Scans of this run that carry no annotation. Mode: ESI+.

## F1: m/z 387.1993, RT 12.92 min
picco 80.9476: 3003 / picco 117.9795: 619 / picco 190.9013: 557 / picco 219.0567: 619 / picco 236.0070: 1083 / picco 279.2735: 495 / picco 284.0159: 743 / picco 316.0493: 650 / picco 341.1986: 526 / picco 342.7797: 557 / picco 345.1647: 588 / picco 373.3340: 712 / picco 383.7739: 371 / picco 385.1986: 526 / picco 385.2653: 5698 / picco 387.2009: 9999

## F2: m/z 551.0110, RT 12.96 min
picco 87.0466: 3696 / picco 107.9688: 3696 / picco 135.9681: 3444 / picco 191.0294: 2688 / picco 217.9165: 3110 / picco 234.9711: 2688 / picco 264.2715: 2688 / picco 267.2504: 2688 / picco 284.8094: 3193 / picco 436.8698: 2773 / picco 493.9313: 2856 / picco 511.4044: 3276 / picco 527.9868: 4118 / picco 536.9895: 9999 / picco 539.5203: 7729 / picco 539.9937: 3444 / picco 540.5101: 3025 / picco 548.4311: 3444

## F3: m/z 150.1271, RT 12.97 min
picco 80.9495: 799 / picco 82.9453: 1150 / picco 110.0716: 958 / picco 135.0968: 511 / picco 150.1298: 9999

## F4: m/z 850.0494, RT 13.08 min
picco 200.9515: 756 / picco 216.1708: 805 / picco 284.8024: 805 / picco 456.8438: 756 / picco 476.8650: 854 / picco 514.8264: 1073 / picco 543.9567: 1073 / picco 606.7173: 854 / picco 657.5635: 805 / picco 675.9863: 1756 / picco 762.1061: 1000 / picco 762.5222: 903 / picco 807.9954: 9999 / picco 808.9919: 1805 / picco 814.5353: 756 / picco 846.5750: 781 / picco 847.5999: 878 / picco 850.0526: 5268

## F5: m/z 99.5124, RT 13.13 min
picco 77.9366: 973 / picco 79.0027: 3230 / picco 87.9853: 1460 / picco 88.0055: 3142 / picco 88.0407: 1327 / picco 89.0026: 2610 / picco 97.0100: 9999 / picco 97.1155: 1327 / picco 98.0076: 1991

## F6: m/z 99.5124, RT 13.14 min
picco 74.9373: 1449 / picco 79.9964: 1957 / picco 84.9971: 2246 / picco 88.0029: 3984 / picco 96.0075: 1811 / picco 97.0087: 9999 / picco 98.0021: 2463

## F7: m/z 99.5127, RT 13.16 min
picco 74.9393: 399 / picco 88.0040: 3098 / picco 88.1087: 892 / picco 97.0096: 9999 / picco 98.0083: 3545

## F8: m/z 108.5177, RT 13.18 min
picco 92.9366: 1908 / picco 97.0112: 2428 / picco 98.0138: 9999 / picco 106.0140: 1561

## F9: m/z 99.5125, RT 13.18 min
picco 74.9378: 775 / picco 87.9843: 722 / picco 88.0063: 5746 / picco 88.9940: 1792 / picco 92.9471: 641 / picco 97.0098: 9999 / picco 97.0695: 374 / picco 98.0066: 2032

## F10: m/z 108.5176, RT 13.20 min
picco 88.0056: 944 / picco 88.0544: 804 / picco 97.0100: 1922 / picco 98.0138: 9999 / picco 98.9474: 664 / picco 106.0123: 1363

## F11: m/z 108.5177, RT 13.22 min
picco 83.0595: 438 / picco 96.0122: 283 / picco 97.0106: 3506 / picco 98.0137: 9999 / picco 100.0078: 773 / picco 106.0118: 902

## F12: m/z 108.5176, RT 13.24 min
picco 87.0035: 754 / picco 90.9957: 782 / picco 91.9040: 406 / picco 96.8847: 319 / picco 96.9373: 522 / picco 97.0099: 2203 / picco 97.9504: 580 / picco 98.0150: 9999 / picco 100.0162: 782 / picco 106.0166: 2551 / picco 107.0142: 1333

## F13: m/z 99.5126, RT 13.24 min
picco 79.0001: 361 / picco 88.0046: 3618 / picco 89.0024: 623 / picco 92.0044: 343 / picco 92.9469: 767 / picco 96.9850: 460 / picco 97.0097: 9999 / picco 97.1338: 207 / picco 98.0074: 1670

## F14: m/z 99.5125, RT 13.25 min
picco 74.9362: 600 / picco 78.9857: 271 / picco 78.9987: 621 / picco 82.0145: 179 / picco 84.9945: 279 / picco 87.0058: 457 / picco 88.0043: 2678 / picco 89.0021: 221 / picco 92.9441: 414 / picco 96.0079: 357 / picco 96.8894: 193 / picco 96.9343: 321 / picco 97.0093: 9999 / picco 97.0400: 314 / picco 97.9862: 221 / picco 98.0074: 1678

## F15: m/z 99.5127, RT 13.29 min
picco 87.0053: 1363 / picco 88.0044: 3379 / picco 88.0215: 514 / picco 91.8694: 529 / picco 96.0097: 1294 / picco 96.9610: 459 / picco 97.0100: 9999 / picco 98.0080: 2419

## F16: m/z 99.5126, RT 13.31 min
picco 74.9402: 469 / picco 79.0152: 668 / picco 87.0022: 1747 / picco 88.0039: 696 / picco 88.0243: 1534 / picco 89.0008: 1492 / picco 96.0074: 2372 / picco 97.0100: 9999 / picco 97.0278: 1463 / picco 97.0901: 369 / picco 98.0093: 724

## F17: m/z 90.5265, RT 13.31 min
picco 78.9980: 403 / picco 79.0185: 2047 / picco 87.0037: 3623 / picco 88.0031: 4262 / picco 88.0237: 9999

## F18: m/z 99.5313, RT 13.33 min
picco 74.9394: 370 / picco 83.0824: 451 / picco 87.0035: 301 / picco 88.0048: 1086 / picco 88.0210: 671 / picco 88.0384: 185 / picco 96.0089: 2242 / picco 97.0099: 9999 / picco 97.0280: 1629 / picco 98.0244: 393

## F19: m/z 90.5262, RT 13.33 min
picco 79.0196: 6908 / picco 82.0239: 1832 / picco 85.0246: 2251 / picco 87.0065: 3142 / picco 88.0069: 2566 / picco 88.0237: 9999 / picco 89.0056: 3559

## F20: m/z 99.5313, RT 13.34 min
picco 79.0199: 531 / picco 87.0050: 3340 / picco 88.0016: 3120 / picco 88.0387: 995 / picco 96.0045: 1770 / picco 97.0096: 9999 / picco 97.1116: 442 / picco 98.0116: 907

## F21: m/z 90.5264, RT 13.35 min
picco 79.0188: 1926 / picco 82.0165: 424 / picco 86.0168: 883 / picco 87.0049: 4116 / picco 88.0228: 9999 / picco 89.0018: 707

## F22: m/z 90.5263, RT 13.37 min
picco 77.0159: 949 / picco 78.0006: 1220 / picco 79.0195: 2541 / picco 86.0186: 949 / picco 87.0052: 9828 / picco 88.0057: 1797 / picco 88.0234: 9999

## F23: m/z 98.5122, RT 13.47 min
picco 77.9936: 1698 / picco 87.0028: 9999 / picco 88.0256: 2956 / picco 94.9798: 2139 / picco 95.9926: 2012 / picco 96.0081: 9621

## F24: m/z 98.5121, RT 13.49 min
picco 87.0042: 7001 / picco 88.0014: 1440 / picco 88.0225: 3960 / picco 90.9464: 720 / picco 94.8978: 880 / picco 95.0111: 1000 / picco 96.0086: 9999 / picco 97.0089: 3601

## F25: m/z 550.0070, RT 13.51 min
picco 95.0121: 2040 / picco 115.9658: 2438 / picco 151.9816: 1692 / picco 226.9716: 1791 / picco 232.9457: 1692 / picco 245.8290: 1791 / picco 245.9357: 3332 / picco 247.9329: 3781 / picco 450.8179: 1741 / picco 481.7380: 1791 / picco 519.0039: 1891 / picco 526.4530: 1741 / picco 526.9933: 9999 / picco 527.4932: 4428 / picco 527.9964: 6567 / picco 536.9880: 3432 / picco 537.9861: 2090 / picco 538.5005: 1841

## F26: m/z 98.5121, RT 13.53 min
picco 78.0936: 881 / picco 78.9937: 485 / picco 86.0048: 550 / picco 87.0052: 8700 / picco 88.0023: 550 / picco 88.0223: 1256 / picco 89.0095: 661 / picco 91.0882: 418 / picco 96.0086: 9999 / picco 97.0106: 683

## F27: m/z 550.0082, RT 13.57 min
picco 115.9599: 4716 / picco 133.9733: 3557 / picco 137.0024: 889 / picco 166.9425: 1321 / picco 229.9240: 1321 / picco 247.9331: 1428 / picco 295.2940: 1159 / picco 309.8554: 916 / picco 443.8465: 889 / picco 515.6665: 1186 / picco 518.5204: 1078 / picco 519.4868: 944 / picco 526.9938: 9999 / picco 527.4932: 5390 / picco 528.0161: 944 / picco 536.9925: 2479 / picco 538.4958: 2910 / picco 545.9636: 1132

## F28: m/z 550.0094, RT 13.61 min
picco 115.9591: 2295 / picco 133.9711: 2966 / picco 175.9906: 626 / picco 184.9528: 1073 / picco 229.9264: 790 / picco 247.9367: 566 / picco 250.9381: 626 / picco 457.7234: 521 / picco 459.0610: 521 / picco 517.9785: 641 / picco 519.4896: 507 / picco 526.0059: 1058 / picco 526.4897: 715 / picco 526.9932: 9999 / picco 527.4937: 4455 / picco 538.4995: 1699 / picco 539.0114: 536 / picco 539.9995: 671

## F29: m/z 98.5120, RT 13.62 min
picco 74.9563: 273 / picco 77.0001: 241 / picco 77.9988: 1039 / picco 87.0047: 9999 / picco 87.0584: 304 / picco 90.9474: 262 / picco 95.0121: 881 / picco 96.0090: 9916 / picco 97.0105: 608

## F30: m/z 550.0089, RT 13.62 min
picco 115.9570: 1556 / picco 133.9706: 2193 / picco 234.9677: 543 / picco 244.9241: 684 / picco 247.9319: 707 / picco 248.9201: 1203 / picco 341.9272: 460 / picco 342.9165: 472 / picco 431.3053: 495 / picco 464.2053: 601 / picco 525.9922: 1804 / picco 526.4926: 837 / picco 526.9939: 9999 / picco 527.5002: 3796 / picco 527.9941: 1273 / picco 528.9730: 472 / picco 538.4871: 931 / picco 545.9653: 672

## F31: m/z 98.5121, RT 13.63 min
picco 77.9990: 343 / picco 86.0065: 312 / picco 86.9710: 514 / picco 87.0045: 8691 / picco 90.0107: 654 / picco 90.9478: 1028 / picco 95.0136: 483 / picco 96.0097: 9999 / picco 96.0483: 436 / picco 97.0082: 950

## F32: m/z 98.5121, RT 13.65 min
picco 78.0003: 1493 / picco 82.9957: 395 / picco 86.0068: 768 / picco 87.0037: 9999 / picco 88.0034: 320 / picco 90.9485: 1012 / picco 91.9491: 181 / picco 92.9477: 395 / picco 95.0136: 704 / picco 96.0097: 9848 / picco 96.0736: 181 / picco 96.1105: 213 / picco 97.0069: 320

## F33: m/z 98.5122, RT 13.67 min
picco 77.9992: 374 / picco 86.0052: 770 / picco 86.9802: 270 / picco 87.0044: 9999 / picco 88.0044: 173 / picco 90.9471: 964 / picco 95.0111: 964 / picco 95.9524: 180 / picco 96.0098: 9130

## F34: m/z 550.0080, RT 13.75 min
picco 113.9645: 512 / picco 115.9596: 1412 / picco 131.9726: 319 / picco 133.9688: 1634 / picco 151.9802: 200 / picco 247.9344: 327 / picco 250.9119: 189 / picco 319.9311: 232 / picco 321.9321: 280 / picco 525.9962: 715 / picco 526.4935: 486 / picco 526.9941: 9999 / picco 527.4949: 1892 / picco 527.9979: 715 / picco 536.9928: 192 / picco 537.9930: 247 / picco 538.5028: 1136 / picco 538.9978: 211

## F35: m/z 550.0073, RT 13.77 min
picco 95.0117: 378 / picco 115.9599: 2110 / picco 133.9693: 2191 / picco 151.9786: 778 / picco 202.9656: 311 / picco 245.9374: 427 / picco 247.9306: 449 / picco 453.9455: 324 / picco 470.9854: 338 / picco 525.9950: 724 / picco 526.5019: 751 / picco 526.9926: 9999 / picco 527.4938: 2785 / picco 527.9962: 507 / picco 536.9996: 387 / picco 537.5018: 373 / picco 538.5007: 1222 / picco 545.9493: 351

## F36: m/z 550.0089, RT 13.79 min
picco 113.9633: 510 / picco 115.9593: 1666 / picco 131.9750: 289 / picco 133.9690: 2372 / picco 151.9804: 671 / picco 175.9893: 270 / picco 247.9337: 281 / picco 250.9125: 353 / picco 321.9286: 338 / picco 525.9911: 795 / picco 526.4989: 300 / picco 526.9116: 285 / picco 526.9929: 9999 / picco 527.4924: 1865 / picco 527.9976: 1122 / picco 536.9957: 255 / picco 538.4992: 1726 / picco 538.9982: 518

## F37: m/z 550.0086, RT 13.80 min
picco 115.9599: 1230 / picco 131.9735: 718 / picco 133.9698: 1148 / picco 151.9804: 433 / picco 247.9305: 305 / picco 321.9282: 223 / picco 433.9493: 190 / picco 496.4797: 184 / picco 519.5032: 200 / picco 525.9980: 758 / picco 526.4939: 620 / picco 526.9941: 9999 / picco 527.4955: 2175 / picco 527.9968: 610 / picco 536.9983: 289 / picco 538.5017: 1581 / picco 539.0060: 226 / picco 539.4933: 197

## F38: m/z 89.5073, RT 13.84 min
picco 77.9973: 104 / picco 86.0075: 940 / picco 86.8689: 137 / picco 87.0045: 9999 / picco 87.0607: 110

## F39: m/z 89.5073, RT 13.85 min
picco 77.9987: 500 / picco 86.0064: 674 / picco 87.0044: 9999

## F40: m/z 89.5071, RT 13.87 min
picco 77.9995: 442 / picco 86.0075: 762 / picco 87.0043: 9999 / picco 87.1226: 117

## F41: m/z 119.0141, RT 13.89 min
picco 76.9321: 233 / picco 88.0019: 568 / picco 88.9618: 175 / picco 93.0196: 699 / picco 99.0149: 640 / picco 100.1118: 844 / picco 106.0221: 422 / picco 107.0177: 1833 / picco 107.9911: 509 / picco 108.0153: 9999 / picco 108.9602: 757 / picco 110.9819: 422 / picco 111.9706: 349 / picco 112.9737: 480 / picco 113.9546: 611 / picco 114.0167: 495 / picco 116.9730: 335 / picco 119.0146: 422

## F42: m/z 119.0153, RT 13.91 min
picco 76.9322: 185 / picco 78.9311: 289 / picco 85.9454: 301 / picco 87.0069: 324 / picco 96.0097: 728 / picco 97.9453: 254 / picco 104.9592: 220 / picco 104.9921: 358 / picco 106.0087: 381 / picco 107.0168: 636 / picco 108.0156: 9999 / picco 108.9607: 266 / picco 109.8530: 150 / picco 113.9615: 231 / picco 114.0218: 728 / picco 116.9753: 208 / picco 117.0216: 347

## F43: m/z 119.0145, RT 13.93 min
picco 74.9524: 466 / picco 76.9489: 443 / picco 78.9298: 510 / picco 94.9849: 732 / picco 97.0113: 1020 / picco 100.9466: 244 / picco 107.0183: 1374 / picco 107.9743: 488 / picco 108.0157: 9999 / picco 108.9586: 377 / picco 109.0157: 421 / picco 109.9927: 244 / picco 111.9643: 488 / picco 112.9754: 554 / picco 113.9442: 599 / picco 113.9634: 1108 / picco 116.0214: 244 / picco 117.0182: 377

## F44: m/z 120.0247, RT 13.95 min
picco 85.0075: 281 / picco 88.9518: 161 / picco 96.9966: 432 / picco 107.0343: 351 / picco 107.9531: 422 / picco 108.0149: 9999 / picco 111.9644: 251 / picco 113.9646: 903 / picco 114.9591: 251 / picco 117.0204: 552

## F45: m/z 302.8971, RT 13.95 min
picco 145.8748: 1191 / picco 179.8829: 1150 / picco 190.8855: 986 / picco 199.8745: 965 / picco 208.8829: 1971 / picco 209.8894: 1067 / picco 215.9023: 1622 / picco 223.8714: 1150 / picco 226.8931: 2793 / picco 235.8693: 1047 / picco 241.8760: 1294 / picco 251.8846: 1457 / picco 253.8830: 9999 / picco 276.8930: 4372 / picco 280.8699: 2484 / picco 281.8748: 6386 / picco 282.8854: 903 / picco 298.8825: 1047

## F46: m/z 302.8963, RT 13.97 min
picco 185.8556: 1501 / picco 190.8746: 2423 / picco 195.8886: 1706 / picco 208.8811: 3105 / picco 209.8916: 2218 / picco 215.9015: 3755 / picco 224.8994: 2729 / picco 226.8947: 1980 / picco 235.8688: 2798 / picco 241.8845: 1501 / picco 251.8845: 2115 / picco 253.8799: 9999 / picco 276.8976: 6757 / picco 279.8775: 2149 / picco 280.8721: 3105 / picco 281.8765: 5185 / picco 298.8747: 1946 / picco 299.8860: 2355

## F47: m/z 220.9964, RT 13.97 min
picco 89.9678: 1623 / picco 111.9685: 1367 / picco 113.9652: 2693 / picco 114.9579: 2478 / picco 115.9882: 1282 / picco 116.9753: 4101 / picco 135.9827: 1922 / picco 141.9575: 1282 / picco 149.9970: 2435 / picco 157.9572: 1752 / picco 157.9763: 3332 / picco 159.9720: 3889 / picco 160.9650: 3161 / picco 163.0339: 1324 / picco 178.9788: 4956 / picco 193.0041: 9999 / picco 214.8745: 1837 / picco 220.9970: 2990

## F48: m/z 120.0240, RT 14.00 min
picco 78.9833: 362 / picco 96.0061: 410 / picco 97.0086: 662 / picco 99.0106: 630 / picco 108.0150: 9999 / picco 108.9609: 378 / picco 109.0256: 378 / picco 109.9613: 425 / picco 111.9703: 346 / picco 112.9675: 252 / picco 113.9406: 346 / picco 113.9664: 394 / picco 117.0221: 882

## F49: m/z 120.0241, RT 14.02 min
picco 88.0066: 456 / picco 88.9547: 342 / picco 96.0099: 727 / picco 96.9374: 342 / picco 97.0086: 713 / picco 97.9527: 242 / picco 99.0110: 685 / picco 108.0150: 9999 / picco 112.9775: 428 / picco 113.9632: 1213 / picco 114.0233: 399 / picco 114.9676: 328 / picco 117.0157: 399 / picco 118.0204: 385

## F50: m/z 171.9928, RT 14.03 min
picco 89.9387: 903 / picco 122.0203: 1003 / picco 123.9736: 1505 / picco 125.9832: 769 / picco 129.9376: 769 / picco 130.0098: 1839 / picco 130.9659: 3610 / picco 132.0026: 2910 / picco 145.9742: 1037 / picco 148.0179: 1538 / picco 148.9762: 9999 / picco 149.0224: 1103 / picco 149.9356: 803 / picco 149.9719: 1237 / picco 150.0137: 3379 / picco 165.9821: 1103 / picco 167.9474: 903 / picco 168.0284: 1204

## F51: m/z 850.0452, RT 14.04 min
picco 116.9742: 290 / picco 175.9881: 476 / picco 220.9900: 414 / picco 226.9576: 300 / picco 299.9351: 559 / picco 360.9391: 341 / picco 543.9642: 341 / picco 563.9813: 424 / picco 608.6044: 331 / picco 675.9762: 466 / picco 693.9787: 393 / picco 748.5878: 331 / picco 772.7235: 393 / picco 807.9083: 880 / picco 808.0002: 9999 / picco 808.9920: 1781 / picco 810.0212: 497 / picco 850.0435: 2898

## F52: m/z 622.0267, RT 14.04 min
picco 185.0040: 1133 / picco 234.8854: 856 / picco 267.8756: 1077 / picco 269.9350: 994 / picco 287.9444: 1933 / picco 353.9068: 994 / picco 358.8101: 884 / picco 381.4014: 967 / picco 393.9691: 856 / picco 395.8760: 1160 / picco 413.9870: 939 / picco 477.9988: 884 / picco 478.9753: 884 / picco 493.3026: 994 / picco 543.2310: 884 / picco 576.6808: 1022 / picco 583.6930: 967 / picco 622.0275: 9999

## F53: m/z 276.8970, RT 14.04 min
picco 146.9770: 1557 / picco 169.9292: 3818 / picco 181.9100: 1356 / picco 183.9012: 1256 / picco 197.8912: 1356 / picco 201.9572: 1658 / picco 213.8932: 2563 / picco 213.9213: 9999 / picco 219.9367: 1608 / picco 230.9764: 1356 / picco 231.9341: 6484 / picco 235.8677: 2010 / picco 253.9020: 1306 / picco 254.8998: 2210 / picco 254.9509: 2412 / picco 261.9089: 1658 / picco 264.9013: 1306 / picco 276.8943: 3015

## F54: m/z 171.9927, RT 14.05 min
picco 90.9018: 939 / picco 91.9526: 867 / picco 105.9517: 758 / picco 117.9725: 975 / picco 126.9684: 1011 / picco 130.9645: 3430 / picco 131.9292: 1407 / picco 132.0030: 1263 / picco 148.0016: 1155 / picco 148.0229: 2527 / picco 148.1205: 433 / picco 148.9780: 9999 / picco 149.9685: 903 / picco 150.0107: 3213 / picco 159.9674: 1011 / picco 166.9400: 578 / picco 171.9901: 1407

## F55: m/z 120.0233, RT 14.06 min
picco 88.0003: 657 / picco 89.9523: 499 / picco 96.9924: 408 / picco 99.0085: 2427 / picco 108.0157: 9999 / picco 109.0188: 567 / picco 111.0222: 476 / picco 111.9712: 295 / picco 113.9653: 1723 / picco 114.9454: 385 / picco 117.0209: 929 / picco 118.0260: 1157

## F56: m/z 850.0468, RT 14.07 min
picco 227.9260: 346 / picco 243.9405: 346 / picco 245.9354: 530 / picco 342.9158: 384 / picco 451.9431: 330 / picco 491.1317: 269 / picco 563.9694: 353 / picco 585.4866: 261 / picco 655.9722: 653 / picco 675.9783: 821 / picco 676.9910: 530 / picco 693.9725: 315 / picco 695.9783: 476 / picco 807.8340: 369 / picco 807.9983: 9999 / picco 809.0018: 1551 / picco 810.0218: 292 / picco 850.0459: 2619

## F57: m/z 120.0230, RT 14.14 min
picco 96.9972: 1517 / picco 98.0842: 793 / picco 100.9451: 793 / picco 108.0159: 9999 / picco 111.9689: 965 / picco 112.9776: 828 / picco 117.0173: 1999

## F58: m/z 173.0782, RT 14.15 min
picco 88.0141: 985 / picco 109.9735: 806 / picco 112.9550: 835 / picco 117.9490: 746 / picco 130.0846: 746 / picco 130.9634: 1493 / picco 131.9767: 627 / picco 131.9996: 1850 / picco 144.0004: 1194 / picco 148.8870: 687 / picco 148.9748: 3342 / picco 149.9534: 687 / picco 150.0150: 8656 / picco 150.9759: 2149 / picco 153.9582: 1105 / picco 154.9670: 806 / picco 167.9558: 716 / picco 173.0790: 9999

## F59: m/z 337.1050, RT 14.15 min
picco 116.9773: 944 / picco 158.0974: 1588 / picco 173.8675: 1073 / picco 206.8899: 1073 / picco 259.8714: 987 / picco 265.8952: 1030 / picco 265.9544: 1030 / picco 266.8595: 1159 / picco 266.9151: 1030 / picco 270.0999: 987 / picco 270.8666: 1416 / picco 276.8821: 987 / picco 288.8636: 1030 / picco 292.8704: 1459 / picco 295.9153: 1373 / picco 311.8985: 1416 / picco 315.9000: 1030 / picco 337.1039: 9999

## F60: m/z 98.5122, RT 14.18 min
picco 77.9973: 503 / picco 86.0050: 309 / picco 87.0050: 7734 / picco 90.9319: 348 / picco 90.9490: 696 / picco 94.9813: 155 / picco 95.0126: 1301 / picco 96.0097: 9999 / picco 97.0029: 374

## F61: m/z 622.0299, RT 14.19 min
picco 125.9871: 571 / picco 141.9837: 613 / picco 291.9370: 571 / picco 310.0127: 571 / picco 332.9182: 676 / picco 349.9580: 930 / picco 365.7809: 655 / picco 374.2946: 782 / picco 415.9759: 761 / picco 428.0912: 613 / picco 429.7798: 655 / picco 438.2928: 592 / picco 453.1537: 761 / picco 477.9871: 930 / picco 512.1248: 803 / picco 535.9178: 761 / picco 540.0041: 1247 / picco 622.0294: 9999

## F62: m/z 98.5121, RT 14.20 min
picco 77.9989: 1339 / picco 82.9999: 669 / picco 86.0071: 1293 / picco 86.9334: 924 / picco 87.0039: 8798 / picco 90.9481: 2193 / picco 91.9497: 646 / picco 94.9959: 716 / picco 95.0120: 1848 / picco 96.0081: 9999 / picco 96.0289: 970 / picco 97.0078: 669

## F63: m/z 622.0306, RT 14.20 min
picco 122.1054: 537 / picco 227.9410: 1019 / picco 266.2590: 611 / picco 287.9522: 593 / picco 311.9608: 666 / picco 337.7188: 593 / picco 356.9582: 611 / picco 393.9698: 611 / picco 464.8482: 648 / picco 477.9663: 1000 / picco 484.7012: 537 / picco 504.7571: 555 / picco 521.8331: 593 / picco 540.0015: 759 / picco 541.7118: 555 / picco 557.9584: 611 / picco 564.1998: 555 / picco 622.0252: 9999

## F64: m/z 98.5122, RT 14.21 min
picco 86.0058: 1006 / picco 87.0054: 9999 / picco 88.0055: 513 / picco 90.9479: 690 / picco 95.0115: 1164 / picco 96.0100: 6923 / picco 96.0990: 769

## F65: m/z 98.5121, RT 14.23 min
picco 74.9447: 332 / picco 74.9925: 284 / picco 87.0045: 5546 / picco 90.9494: 506 / picco 96.0078: 9999 / picco 97.0084: 284

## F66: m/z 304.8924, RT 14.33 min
picco 113.0603: 1177 / picco 171.8611: 1312 / picco 173.8684: 1583 / picco 179.8763: 1810 / picco 186.8288: 1267 / picco 190.8735: 1946 / picco 197.2348: 1267 / picco 197.8954: 1991 / picco 218.8700: 2307 / picco 218.9690: 1720 / picco 226.8952: 1538 / picco 253.8873: 2217 / picco 276.8953: 2534 / picco 279.8895: 1946 / picco 280.8772: 1810 / picco 281.8721: 9999 / picco 282.8864: 2217 / picco 295.9045: 1222

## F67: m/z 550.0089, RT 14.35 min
picco 115.9592: 1346 / picco 133.9686: 2776 / picco 182.9518: 769 / picco 204.0475: 934 / picco 331.8911: 742 / picco 424.2609: 961 / picco 462.8017: 879 / picco 519.0090: 742 / picco 519.5000: 742 / picco 526.9922: 9999 / picco 527.0529: 1016 / picco 527.4923: 3352 / picco 527.9991: 1263 / picco 528.2719: 1153 / picco 537.0174: 2556 / picco 538.4811: 1511 / picco 539.8555: 879 / picco 545.9028: 742

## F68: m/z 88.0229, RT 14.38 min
picco 86.0072: 9999

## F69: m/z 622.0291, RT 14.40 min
picco 182.9706: 349 / picco 185.9504: 363 / picco 186.9698: 349 / picco 246.9209: 363 / picco 248.9139: 544 / picco 288.9337: 502 / picco 332.0273: 474 / picco 388.3049: 460 / picco 413.9848: 502 / picco 424.6661: 460 / picco 455.9935: 795 / picco 457.8865: 418 / picco 458.0073: 418 / picco 494.0216: 474 / picco 540.0092: 1158 / picco 558.8052: 363 / picco 596.0937: 432 / picco 622.0306: 9999

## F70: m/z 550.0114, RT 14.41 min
picco 95.0153: 2986 / picco 133.9691: 4199 / picco 184.9482: 1169 / picco 242.9038: 1082 / picco 247.9295: 1904 / picco 267.0150: 1385 / picco 321.9339: 1341 / picco 324.9111: 1255 / picco 326.0109: 1559 / picco 430.7980: 1169 / picco 449.7654: 1559 / picco 492.2861: 1428 / picco 509.0214: 1428 / picco 509.8377: 1125 / picco 526.5021: 1428 / picco 526.9959: 9999 / picco 527.4966: 2380 / picco 546.7145: 1169

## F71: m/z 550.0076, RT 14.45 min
picco 113.9303: 1351 / picco 113.9642: 1081 / picco 115.9579: 2263 / picco 116.9599: 946 / picco 133.9718: 2398 / picco 280.9689: 1250 / picco 342.7331: 1216 / picco 378.8259: 1250 / picco 416.9420: 1520 / picco 452.9179: 980 / picco 517.2996: 1452 / picco 519.5015: 1756 / picco 526.0047: 1047 / picco 526.9922: 9999 / picco 527.4639: 980 / picco 530.1887: 980 / picco 538.9954: 1149 / picco 545.9578: 1014

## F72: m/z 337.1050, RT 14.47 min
picco 89.0592: 830 / picco 95.0787: 1019 / picco 99.0529: 830 / picco 134.9998: 944 / picco 174.8981: 792 / picco 224.8951: 868 / picco 236.9407: 679 / picco 257.8737: 1056 / picco 267.9041: 755 / picco 270.8959: 679 / picco 273.8665: 944 / picco 291.9149: 755 / picco 295.8922: 1510 / picco 297.8759: 1584 / picco 309.3553: 1056 / picco 315.0549: 1094 / picco 323.9000: 1019 / picco 337.1064: 9999

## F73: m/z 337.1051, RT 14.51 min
picco 171.7907: 784 / picco 185.0558: 968 / picco 226.9286: 1337 / picco 244.8987: 1244 / picco 254.9346: 829 / picco 267.9007: 1060 / picco 287.9238: 1244 / picco 289.8734: 829 / picco 292.8751: 1014 / picco 294.9157: 1474 / picco 299.9732: 2350 / picco 300.8909: 922 / picco 310.9367: 553 / picco 312.8401: 829 / picco 314.8593: 829 / picco 321.8999: 1290 / picco 324.3798: 1428 / picco 337.1032: 9999

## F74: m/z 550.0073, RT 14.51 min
picco 133.9684: 1687 / picco 229.9182: 843 / picco 305.8637: 923 / picco 347.0017: 1004 / picco 403.9047: 1084 / picco 403.9441: 1164 / picco 404.9326: 803 / picco 411.9685: 964 / picco 425.8602: 803 / picco 427.9820: 1326 / picco 439.7527: 1004 / picco 471.9934: 1285 / picco 519.5056: 2409 / picco 526.0059: 1044 / picco 526.9941: 9999 / picco 527.4971: 3574 / picco 537.4944: 1164 / picco 538.5051: 2208

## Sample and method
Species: Mus musculus
Instrument: Bruker impact HD (Q-TOF)
Preparation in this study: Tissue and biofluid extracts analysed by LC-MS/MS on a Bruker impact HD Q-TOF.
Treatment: poly(I:C) (maternal immune stimulation)
Material: urine
Time: embryonic day 17.5
Data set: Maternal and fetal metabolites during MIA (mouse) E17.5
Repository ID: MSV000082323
